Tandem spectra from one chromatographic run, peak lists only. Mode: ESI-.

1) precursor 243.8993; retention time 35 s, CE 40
243.8997 107
203.0872 953
202.0788 999
201.0721 321
197.9070 101
193.0176 37
61.9883 949

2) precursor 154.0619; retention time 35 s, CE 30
154.0627 672
112.0519 999
104.0857 725
74.9849 608

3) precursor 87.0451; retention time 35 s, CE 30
87.0459 999
76.9781 563
60.3271 566
50.1438 619

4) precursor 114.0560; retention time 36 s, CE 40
114.0560 999
58.8523 96
52.1675 108

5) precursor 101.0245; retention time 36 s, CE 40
78.7632 965
64.1952 998
56.3839 920
56.3064 999

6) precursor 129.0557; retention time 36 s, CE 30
103.1499 999
68.3208 910

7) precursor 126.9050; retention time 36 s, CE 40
126.9050 999
59.0138 37

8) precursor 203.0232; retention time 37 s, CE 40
203.0240 118
201.0715 255
60.0172 35
59.0139 999

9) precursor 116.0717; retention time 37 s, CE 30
116.0716 999
99.9258 189

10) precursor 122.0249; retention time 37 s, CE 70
122.0243 96
93.0206 118
78.0255 89
61.9884 999

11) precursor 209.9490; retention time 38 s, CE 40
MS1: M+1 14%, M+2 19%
209.9497 231
203.0876 999
202.0788 998
201.0727 275
150.9456 46
84.9911 159
61.9885 748

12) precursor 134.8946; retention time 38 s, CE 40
134.8949 999
108.0318 139
99.9256 42
93.0208 158
92.0257 101
66.0098 305
65.0146 29

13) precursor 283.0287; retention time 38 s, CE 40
203.0870 999
202.0788 954
201.0710 382
201.0256 162
59.0138 174

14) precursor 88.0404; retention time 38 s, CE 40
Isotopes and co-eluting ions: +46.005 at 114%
88.0405 999
85.9609 29

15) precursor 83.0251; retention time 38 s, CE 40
83.0251 999
68.0016 47
51.3345 19

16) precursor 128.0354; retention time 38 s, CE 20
128.0355 999
63.9105 27
51.9773 31

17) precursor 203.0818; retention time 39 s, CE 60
201.0719 302
159.0318 41
132.1647 37
59.0139 999

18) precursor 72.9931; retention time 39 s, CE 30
73.0295 999
72.9932 127
72.0902 32

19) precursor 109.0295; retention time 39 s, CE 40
109.0297 999
66.0098 115

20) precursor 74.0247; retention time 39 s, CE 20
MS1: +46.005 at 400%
74.0248 999
66.5642 34

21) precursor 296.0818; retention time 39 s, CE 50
220.0307 34
203.0871 999
202.0788 976
201.0716 286
134.0478 37

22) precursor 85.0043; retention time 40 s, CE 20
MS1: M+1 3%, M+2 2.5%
81.9541 721
59.8002 734
52.6907 737
51.8592 999

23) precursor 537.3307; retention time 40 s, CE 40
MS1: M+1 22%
480.3078 153
255.2328 293
243.2511 28
203.0873 943
202.9766 31
202.0788 999
201.0719 316
178.0379 27
78.9592 65
72.8945 30
61.9886 50

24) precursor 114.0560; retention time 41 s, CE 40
114.0561 999
71.7231 112
68.9962 119
54.2996 119
52.4368 102

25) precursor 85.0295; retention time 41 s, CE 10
85.0295 999
57.9936 950
50.9970 220

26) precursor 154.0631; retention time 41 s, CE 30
154.0633 908
129.9859 591
128.1366 678
112.0517 999
85.9374 609
70.9017 577
51.0528 602

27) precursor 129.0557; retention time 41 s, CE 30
129.0558 999
112.3526 449
80.4734 541

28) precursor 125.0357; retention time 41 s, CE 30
125.0359 991
71.0315 148
59.0139 999
52.0576 156

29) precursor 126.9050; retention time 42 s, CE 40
126.9050 999
121.1354 15
99.0797 14
91.9193 15
59.0139 47

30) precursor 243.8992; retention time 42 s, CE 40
243.8997 74
203.0870 922
202.0788 999
201.0713 318
197.9069 144
118.0955 30
61.9883 714

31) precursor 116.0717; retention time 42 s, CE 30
116.0714 999
89.0145 181

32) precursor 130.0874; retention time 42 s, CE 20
130.0873 999
61.9883 348

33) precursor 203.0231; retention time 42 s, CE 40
203.0243 105
201.0715 257
159.0320 38
152.1313 33
59.0139 999

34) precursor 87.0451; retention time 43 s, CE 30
87.0453 999
71.6406 382
62.4505 412

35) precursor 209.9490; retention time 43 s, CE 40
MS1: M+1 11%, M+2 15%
209.9492 212
203.0869 935
202.9764 47
202.0788 999
201.0720 229
165.9510 32
84.9910 149
61.9884 722
59.0036 37

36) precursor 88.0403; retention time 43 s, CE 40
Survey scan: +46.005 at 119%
88.0405 999
50.3277 25

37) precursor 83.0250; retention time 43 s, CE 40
83.0251 999
68.0016 56
67.7530 15

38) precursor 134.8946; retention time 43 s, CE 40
134.8947 999
108.0318 214
99.9261 50
93.0206 189
92.0254 78
91.0455 22
66.0098 409

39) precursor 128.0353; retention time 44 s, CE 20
128.0354 999
93.2567 28
81.1591 27
74.4124 35
51.4038 27

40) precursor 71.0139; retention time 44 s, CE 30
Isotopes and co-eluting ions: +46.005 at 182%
71.0141 999

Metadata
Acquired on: Thermo Orbitrap Exploris 120
Preparation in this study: 25 mg colon homogenized in 80% methanol, extracted at -20°C, dried, reconstituted; HILIC (Atlantis BEH Z-HILIC) LC-MS on Orbitrap Exploris 120, negative ESI, m/z 70-1050; pooled QC.
Sample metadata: method: QC scan range m/z 70-1050; run type: pooled QC; chromatography: HILIC; Atlantis Premier BEH Z-HILIC Column (2.1 × 100 mm, 1.7 μm); material: Colon
Dataset: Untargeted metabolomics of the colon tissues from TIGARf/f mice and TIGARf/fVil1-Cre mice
